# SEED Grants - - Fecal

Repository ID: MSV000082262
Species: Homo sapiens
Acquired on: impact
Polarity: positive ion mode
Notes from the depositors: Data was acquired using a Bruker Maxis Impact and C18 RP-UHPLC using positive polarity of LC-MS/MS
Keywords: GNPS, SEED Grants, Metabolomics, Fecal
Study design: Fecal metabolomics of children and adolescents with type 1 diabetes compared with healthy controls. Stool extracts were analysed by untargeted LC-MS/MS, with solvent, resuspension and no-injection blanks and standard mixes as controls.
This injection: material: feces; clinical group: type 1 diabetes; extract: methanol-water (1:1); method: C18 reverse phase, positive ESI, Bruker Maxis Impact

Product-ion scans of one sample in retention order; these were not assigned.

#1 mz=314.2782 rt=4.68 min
ProductMz|Rel. Int.
128.148|100
114.132|16
182.160|11
149.065|9
129.151|6
200.172|4
105.037|4
97.105|2

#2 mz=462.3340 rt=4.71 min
ProductMz|Rel. Int.
88.043|100
416.329|54
462.334|30
443.290|16
417.334|16
180.109|13
444.298|9
361.265|9
407.272|7
459.250|7
459.303|7
459.327|7
427.296|6
460.284|6
409.286|6
149.101|6
168.107|6
125.101|6
133.105|5
460.341|5
123.084|5
147.122|5

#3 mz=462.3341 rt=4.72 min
ProductMz|Rel. Int.
88.043|100
416.328|61
462.334|42
417.332|21
412.299|12
460.323|10
339.145|9
337.264|8
180.108|7
443.292|7
135.122|7
459.312|7
145.106|6
357.288|6
161.138|6
459.248|6
460.248|5
403.220|5
147.123|4
409.289|4
149.101|4
199.156|4

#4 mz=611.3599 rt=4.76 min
ProductMz|Rel. Int.
180.108|100
168.108|61
293.196|52
305.159|41
287.149|28
275.185|25
301.164|23
150.096|22
181.112|13
609.342|12
294.199|9
302.169|9
166.092|9
611.359|9
306.162|7
169.112|6
276.187|6
288.150|6
126.097|6
108.085|5
148.082|4
303.180|4

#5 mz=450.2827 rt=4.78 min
ProductMz|Rel. Int.
245.146|100
227.136|86
189.119|54
125.101|51
171.107|38
415.247|22
246.150|18
397.233|15
447.247|15
97.105|15
228.139|13
107.089|12
375.264|11
433.266|8
448.254|8
143.111|7
339.242|7
153.097|7
161.139|7
321.232|6
357.254|6
190.123|6

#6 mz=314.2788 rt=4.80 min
ProductMz|Rel. Int.
142.164|100
154.128|82
172.139|48
109.105|9
143.167|8
155.131|6
137.101|5
296.268|5
149.065|4
83.088|4
173.142|3
136.117|3
314.279|3
119.090|3
95.089|2
278.257|2

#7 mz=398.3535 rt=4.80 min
ProductMz|Rel. Int.
398.354|100
396.337|3
98.100|3
396.255|1
357.162|1
133.108|1
121.105|1
161.139|1
149.101|1
107.089|1
125.100|1

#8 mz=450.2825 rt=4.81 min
ProductMz|Rel. Int.
227.135|100
245.147|73
189.119|44
125.100|39
415.246|30
171.107|29
397.233|19
228.139|16
97.104|15
447.250|13
246.149|11
447.283|10
153.096|8
107.089|8
416.246|8
448.288|7
448.255|7
433.269|7
135.085|6
126.102|6
398.238|5
190.121|4

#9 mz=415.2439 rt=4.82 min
ProductMz|Rel. Int.
125.100|100
412.318|72
227.136|62
97.104|61
242.129|54
288.134|48
158.123|40
413.326|39
189.119|38
415.238|38
230.129|36
107.089|35
171.108|35
216.112|33
172.139|31
394.312|29
224.118|27
228.112|24
154.128|24
155.112|24
128.147|22
123.085|20

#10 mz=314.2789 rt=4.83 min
ProductMz|Rel. Int.
154.128|100
296.268|61
172.139|57
142.164|41
314.280|33
278.257|30
109.105|13
297.271|9
95.089|8
155.132|8
137.101|7
81.073|6
173.142|5
93.073|5
107.089|5
250.262|4
97.105|4
279.259|4
135.121|4
125.101|4
83.088|4
251.246|4

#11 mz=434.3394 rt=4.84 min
ProductMz|Rel. Int.
227.135|100
125.100|51
245.146|50
189.118|38
171.108|26
97.104|23
415.244|14
381.291|14
228.139|13
397.234|12
107.089|11
399.301|11
153.096|9
246.150|9
432.283|8
434.340|8
135.085|7
363.278|7
83.089|7
109.105|6
135.121|5
147.122|5

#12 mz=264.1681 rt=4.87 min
ProductMz|Rel. Int.
134.102|100
125.065|33
264.169|28
165.097|27
246.157|21
146.102|21
183.108|21
123.085|20
137.102|19
97.068|14
186.133|13
99.047|13
145.092|12
93.073|11
172.119|11
147.086|10
108.085|10
109.105|10
245.079|9
173.125|9
120.085|9
105.073|8

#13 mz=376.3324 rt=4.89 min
ProductMz|Rel. Int.
359.307|100
135.121|99
149.138|92
121.105|72
163.153|67
249.194|57
109.105|55
195.144|54
107.089|50
95.089|47
149.065|37
177.134|34
81.073|34
376.331|33
203.187|32
263.211|30
181.128|30
147.121|28
360.304|26
93.074|25
189.171|25
175.154|25

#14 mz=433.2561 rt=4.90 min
ProductMz|Rel. Int.
431.254|100
431.217|68
431.311|63
430.275|62
180.109|50
125.100|46
227.137|38
141.071|38
107.089|32
163.116|32
162.120|31
371.224|28
147.122|25
417.248|24
149.141|24
149.102|24
389.238|24
81.073|23
293.146|23
159.122|22
109.105|22
133.105|21

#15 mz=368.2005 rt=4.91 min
ProductMz|Rel. Int.
132.016|100
308.178|48
322.194|34
368.203|30
262.173|29
86.010|18
119.090|15
93.073|14
131.089|13
146.032|12
95.089|12
91.057|12
309.178|12
117.075|11
131.020|11
159.123|10
107.089|10
192.040|10
105.072|9
187.156|9
145.106|9
161.139|8

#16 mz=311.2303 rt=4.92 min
ProductMz|Rel. Int.
140.112|100
158.123|73
95.089|24
123.085|11
97.104|9
122.100|8
112.116|8
309.214|5
296.268|4
149.064|3
81.072|3
235.094|3
133.105|3
159.126|3
97.068|3
121.106|3
105.072|3
93.073|3
135.122|2
217.082|2
125.063|2

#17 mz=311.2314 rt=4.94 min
ProductMz|Rel. Int.
140.112|100
158.123|75
95.089|29
123.085|11
112.116|10
97.105|10
122.101|9
81.073|4
309.213|3
105.074|3
149.066|2
141.096|2
97.068|2
141.115|2
93.073|2
235.095|2

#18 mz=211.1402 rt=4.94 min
ProductMz|Rel. Int.
105.038|100
149.065|56
95.052|13
77.042|13
81.075|8
106.039|7
95.090|6
91.058|6
96.049|6
105.074|6
154.129|6
133.107|5
79.057|4
107.089|4
209.211|4
83.090|4

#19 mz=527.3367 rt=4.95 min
ProductMz|Rel. Int.
342.229|100
527.337|37
402.252|29
384.240|29
343.231|23
467.315|21
525.319|13
525.288|12
388.234|10
385.242|8
525.381|8
180.109|8
403.254|8
468.317|6
370.225|6
328.212|6
150.097|5
524.353|5
301.107|5
440.269|5
125.099|4
509.324|4

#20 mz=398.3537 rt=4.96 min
ProductMz|Rel. Int.
398.354|100
98.100|1
396.338|1

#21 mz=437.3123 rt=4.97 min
ProductMz|Rel. Int.
435.284|100
141.070|92
437.314|69
434.272|9
142.072|8
125.100|7
418.344|6
107.088|5
133.106|4
434.334|4
159.121|4
147.123|4
434.237|4
83.088|4
109.105|4
145.105|3
151.119|3
135.087|3
153.094|3
204.051|3
121.106|3
119.090|3

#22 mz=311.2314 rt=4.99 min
ProductMz|Rel. Int.
296.268|100
278.257|54
95.089|13
81.073|11
109.105|10
250.260|10
141.133|9
107.089|9
121.105|8
135.121|8
97.104|7
93.073|7
125.100|7
251.245|6
297.270|6
124.116|5
168.181|5
180.145|5
123.084|5
83.088|4
123.121|4
149.101|4

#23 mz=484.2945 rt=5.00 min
ProductMz|Rel. Int.
180.108|100
181.111|11
481.289|5
482.338|4
481.258|3
467.339|3
126.095|3
466.342|3
276.131|3
482.262|2
470.341|2
482.295|2

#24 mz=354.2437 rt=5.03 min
ProductMz|Rel. Int.
354.245|100
352.230|87
351.227|35
158.124|29
335.230|23
119.090|16
133.104|15
140.112|14
121.105|13
173.139|11
306.219|11
149.102|11
125.100|10
111.083|10
215.029|10
159.123|10
93.074|9
175.119|9
163.117|9
197.021|9
336.230|9
137.065|9

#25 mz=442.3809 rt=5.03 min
ProductMz|Rel. Int.
442.382|100
439.242|21
440.246|19
440.335|16
439.319|15
147.122|15
159.124|14
440.276|14
439.355|14
125.099|13
149.103|12
151.079|12
133.107|11
145.105|11
263.089|10
107.090|10
135.085|10
109.104|10
137.101|9
131.090|9
149.066|9
95.089|8

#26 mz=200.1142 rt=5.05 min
ProductMz|Rel. Int.
109.056|100
200.115|23
107.077|15
106.069|15
108.048|15
185.089|7
174.990|7
81.037|5
176.985|5
158.974|4
110.059|3
130.052|3
195.001|3
79.057|2
198.101|2
155.091|2
181.092|2
128.064|2

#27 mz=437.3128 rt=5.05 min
ProductMz|Rel. Int.
435.284|100
141.071|53
437.313|41
418.344|28
419.347|6
142.074|4
249.155|3
420.353|3
434.273|3
400.333|2
434.339|2

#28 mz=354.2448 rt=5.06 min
ProductMz|Rel. Int.
354.243|100
352.228|60
335.230|35
158.125|23
133.107|21
93.073|20
336.232|17
140.111|17
137.100|15
107.089|12
95.089|12
123.085|12
105.075|11
149.102|10
171.124|10
351.229|10
335.277|9
277.156|9
209.124|9
147.121|9
135.083|9
287.160|8

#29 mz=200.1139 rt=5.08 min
ProductMz|Rel. Int.
109.056|100
200.114|32
106.069|14
107.076|13
108.048|13
80.053|7
165.077|5
176.986|4
110.060|4
185.089|4
174.991|4
91.056|3
158.976|3
194.995|3
167.079|3
107.053|3
81.036|2
98.981|2
187.034|2

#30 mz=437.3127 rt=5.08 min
ProductMz|Rel. Int.
435.285|100
418.344|16
141.071|5
419.347|4
249.157|3
420.357|3
434.275|2
434.341|2
400.335|2

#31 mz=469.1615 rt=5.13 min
ProductMz|Rel. Int.
469.162|100
467.276|13
467.314|11
466.267|9
466.340|4
233.086|3
109.105|3
277.080|3
128.148|3
381.109|3
180.108|3
261.119|2
145.108|2
107.090|2
133.104|2
452.327|2
149.101|2
159.121|2
163.119|2
209.125|2
172.139|2
121.106|2

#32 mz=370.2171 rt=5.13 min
ProductMz|Rel. Int.
132.016|100
310.193|45
324.209|42
264.187|30
370.215|22
119.090|15
133.106|14
189.170|14
146.032|12
86.009|11
116.074|10
107.090|10
95.089|10
109.105|9
81.072|9
93.074|9
135.121|8
226.185|8
105.073|8
196.213|8
237.111|7
91.057|7

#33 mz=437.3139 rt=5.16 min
ProductMz|Rel. Int.
435.285|100
141.071|46
437.314|38
418.344|20
267.217|10
204.181|9
419.347|5
276.204|4
420.357|4
400.335|3
339.241|3
142.073|3
417.271|2
434.276|2
434.342|2
125.100|2

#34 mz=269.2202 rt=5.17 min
ProductMz|Rel. Int.
267.166|100
249.155|17
133.105|9
237.110|9
107.089|9
219.097|7
109.065|7
250.158|7
109.101|6
240.238|6
207.145|6
91.056|6
105.075|5
121.106|5
147.123|5
95.088|5
123.122|5
149.104|5
119.086|5
95.052|5
227.068|5
135.083|5

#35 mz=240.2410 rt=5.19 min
ProductMz|Rel. Int.
105.037|100
163.082|30
106.042|18
240.242|11
95.053|11
133.106|9
119.089|8
81.075|7
109.106|7
203.065|7
105.074|6
164.085|6
79.058|6
205.049|6
185.057|5
207.069|5
235.096|5

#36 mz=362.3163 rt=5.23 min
ProductMz|Rel. Int.
362.315|100
270.252|96
91.057|58
163.082|49
105.038|40
318.255|39
346.250|25
344.232|22
271.258|17
346.285|16
272.247|15
360.294|14
298.226|13
326.222|11
343.283|10
316.241|10
290.260|10
107.089|9
328.239|9
360.228|9
147.123|7
288.243|7

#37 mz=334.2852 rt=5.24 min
ProductMz|Rel. Int.
334.286|100
149.065|40
80.053|14
105.037|9
319.284|9
317.270|6
180.108|4
150.068|4
316.273|3
95.089|3
107.088|3
97.105|3
125.101|3
332.269|2
121.105|2
83.091|2
105.074|2
240.061|2
131.090|2
135.119|2
318.269|1
133.105|1

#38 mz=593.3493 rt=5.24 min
ProductMz|Rel. Int.
180.109|100
303.181|52
343.177|15
181.112|13
593.348|13
468.264|12
591.337|11
344.183|11
304.184|11
470.279|7
301.166|5
124.081|5
345.190|5
469.269|4
590.342|3
590.387|3

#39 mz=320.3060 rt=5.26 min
ProductMz|Rel. Int.
320.306|100
80.053|14
83.088|1
180.109|1
123.085|1
318.220|1
305.264|1
81.057|1
194.123|1
318.258|1
181.110|1
81.072|1
147.122|1
302.222|1
149.103|1
125.099|1
124.083|1
97.068|1
107.089|1
97.105|1
164.115|1

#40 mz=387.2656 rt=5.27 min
ProductMz|Rel. Int.
323.248|100
331.093|60
109.069|53
369.256|48
145.107|47
97.068|46
351.243|46
356.101|43
147.122|42
123.085|35
199.155|33
213.171|32
159.122|31
163.119|30
107.090|29
133.106|29
215.187|28
121.105|28
227.151|27
333.229|26
209.140|26
327.279|26

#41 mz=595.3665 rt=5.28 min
ProductMz|Rel. Int.
180.109|100
303.181|37
181.112|13
470.280|8
304.184|7
305.195|4
124.080|4
345.191|3
343.176|3
471.283|3
468.264|2
593.347|2
344.183|2

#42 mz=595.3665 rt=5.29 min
ProductMz|Rel. Int.
180.109|100
303.181|32
181.112|12
470.280|8
304.184|7
124.080|5
305.195|4
345.192|3
471.284|2

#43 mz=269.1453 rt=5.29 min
ProductMz|Rel. Int.
267.166|100
249.156|25
269.145|17
123.050|14
81.073|12
128.990|11
93.073|10
105.073|10
193.130|10
110.980|9
151.117|9
107.091|8
79.058|8
168.147|8
121.070|7
133.104|7
145.104|7
117.074|6
122.101|5
167.071|5
201.052|5
137.101|5

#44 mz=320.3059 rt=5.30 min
ProductMz|Rel. Int.
320.306|100
80.053|13
180.109|5
181.111|2
242.080|2
224.066|2
222.053|1
240.061|1
138.099|1
121.090|1
194.126|1
125.099|1
97.106|1
258.073|1
95.088|1
241.065|1
120.086|1
243.082|1
69.073|1
135.122|1
109.105|1
223.056|1

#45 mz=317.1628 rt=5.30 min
ProductMz|Rel. Int.
180.109|100
149.066|59
242.078|28
240.064|24
224.067|22
105.037|21
124.081|15
222.052|14
80.052|14
206.057|14
181.111|12
258.074|12
138.097|8
204.041|8
121.093|8
196.073|8
120.087|7
214.084|7
123.086|5
95.089|4
137.102|4
165.096|4

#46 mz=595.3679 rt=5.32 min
ProductMz|Rel. Int.
180.109|100
303.181|30
181.112|12
470.281|7
304.184|6
124.080|4
305.196|4
345.193|3
471.284|2

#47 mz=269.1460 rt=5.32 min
ProductMz|Rel. Int.
267.167|100
249.155|32
269.147|23
168.146|13
93.075|10
107.089|10
126.096|10
100.116|9
154.126|9
81.073|8
110.981|8
133.107|7
95.090|7
109.106|7
245.077|7
109.069|7
143.009|6
79.058|6
105.074|6
157.110|6
131.093|6
171.125|5

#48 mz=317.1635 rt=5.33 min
ProductMz|Rel. Int.
180.109|100
149.066|45
242.079|34
240.063|23
224.068|23
105.039|19
206.057|12
222.053|12
138.097|10
181.111|10
258.074|9
124.081|7
120.086|7
80.051|6
204.040|6
121.092|5
241.068|4
162.098|4
225.071|4
178.061|4
134.101|4
177.006|4

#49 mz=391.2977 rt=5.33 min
ProductMz|Rel. Int.
215.187|100
327.281|65
147.123|42
201.170|36
355.277|34
309.269|33
161.139|28
107.090|26
159.123|25
121.106|23
216.190|21
133.106|21
173.140|21
199.157|20
328.283|20
119.090|17
337.265|17
145.108|17
247.179|16
135.122|16
389.209|16
213.172|15

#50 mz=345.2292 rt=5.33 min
ProductMz|Rel. Int.
285.207|100
180.109|59
284.212|52
345.229|45
146.066|39
219.084|26
147.061|24
206.076|17
184.082|16
286.211|15
224.068|13
242.080|13
161.077|12
187.094|12
172.046|12
216.074|11
105.037|10
170.067|10
163.082|9
162.063|7
201.109|7
160.071|6

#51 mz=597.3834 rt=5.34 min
ProductMz|Rel. Int.
180.109|100
181.112|13
303.182|10
305.197|7
470.281|2
126.096|2

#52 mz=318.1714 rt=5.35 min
ProductMz|Rel. Int.
180.109|100
242.079|45
224.068|34
206.057|22
240.063|12
181.113|11
138.097|9
121.093|7
222.052|6
243.082|5
258.074|5
120.085|4
124.081|4
225.074|4
80.052|4
204.043|3
149.066|3
162.099|3
126.096|2
198.089|2
105.038|2

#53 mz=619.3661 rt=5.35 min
ProductMz|Rel. Int.
315.179|100
202.092|64
327.180|33
180.109|32
619.366|27
313.164|22
316.183|20
148.079|15
617.351|11
325.164|11
203.095|8
367.167|8
328.183|6
540.024|5
349.157|5
181.112|4
510.244|4
314.167|4
456.232|3
326.167|2

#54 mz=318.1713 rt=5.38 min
ProductMz|Rel. Int.
180.109|100
242.079|42
224.068|36
206.056|18
181.112|11
240.062|9
138.097|8
222.054|6
120.085|5
243.083|5
121.093|3
170.055|3
152.044|3
198.088|3
225.069|3
126.096|3
105.037|3
258.076|3
162.098|3
83.089|3
149.066|2
214.085|2

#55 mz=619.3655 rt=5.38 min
ProductMz|Rel. Int.
315.179|100
202.092|58
327.179|32
180.109|28
619.367|27
316.182|18
148.079|14
313.163|9
328.183|7
203.095|7
367.168|7
617.352|5
349.156|5
540.023|4
325.164|4
510.244|4
181.112|3
456.233|2

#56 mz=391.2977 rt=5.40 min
ProductMz|Rel. Int.
355.276|100
327.280|72
309.269|66
215.188|62
147.122|60
161.139|56
337.265|44
201.171|38
199.156|37
159.124|34
145.107|34
213.172|32
133.106|30
373.287|28
356.279|28
135.122|25
107.089|24
121.106|23
119.090|23
187.155|22
149.138|21
185.139|19

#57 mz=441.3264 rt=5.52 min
ProductMz|Rel. Int.
441.327|100
423.315|22
424.316|7
438.370|6
439.371|4
439.280|3
348.302|3
379.324|3
380.328|2
405.306|2
420.361|1
377.310|1
349.298|1
145.105|1
425.317|1
406.304|1
158.126|1
109.105|1
135.121|1
121.107|1
135.085|1
119.092|1

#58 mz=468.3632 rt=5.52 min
ProductMz|Rel. Int.
450.352|100
468.363|50
451.357|33
423.388|6
452.359|5
465.294|4

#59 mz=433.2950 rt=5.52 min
ProductMz|Rel. Int.
137.051|100
415.283|13
138.054|7
431.256|7
133.070|5
431.307|4
416.287|4
135.123|4
133.107|3
430.276|3
107.090|3
109.104|3
430.308|3
147.123|3
121.106|3
159.124|2
180.110|2
381.329|2
416.333|2
161.138|2
136.068|2
145.107|2

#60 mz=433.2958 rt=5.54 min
ProductMz|Rel. Int.
137.051|100
431.260|13
415.285|12
138.054|8
135.122|5
109.104|4
416.289|4
430.279|4
430.310|4
147.123|3
399.336|3
180.109|3
133.107|3
107.090|3
416.326|3
161.140|3
431.341|3
127.117|3
81.073|3
125.100|3
381.330|3
173.140|3

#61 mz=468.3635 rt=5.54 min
ProductMz|Rel. Int.
450.353|100
468.365|50
451.357|39
465.298|14
465.263|12
466.305|9
423.388|9
466.368|7
452.357|6
466.268|5
465.383|5
107.091|5
149.101|4
133.107|4
125.101|4
135.122|4
131.090|4
261.120|4
465.349|4
147.121|4
119.090|4
109.106|4

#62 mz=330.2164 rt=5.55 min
ProductMz|Rel. Int.
330.217|100
149.066|53
105.037|18
95.089|7
133.107|6
81.073|5
150.071|5
121.105|5
328.270|5
93.073|5
125.097|4
277.222|4
109.069|4
134.101|3
195.103|3
137.138|3
109.107|3
91.059|3
119.090|3
99.084|3
155.112|3
137.103|3

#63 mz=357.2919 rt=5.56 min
ProductMz|Rel. Int.
147.123|100
357.291|84
95.090|72
135.123|64
109.105|60
133.106|56
121.106|56
161.139|56
119.090|53
107.090|46
105.074|39
261.196|38
149.140|38
159.123|38
145.107|37
201.173|37
247.178|36
215.187|33
175.154|29
81.074|29
105.039|25
163.082|24
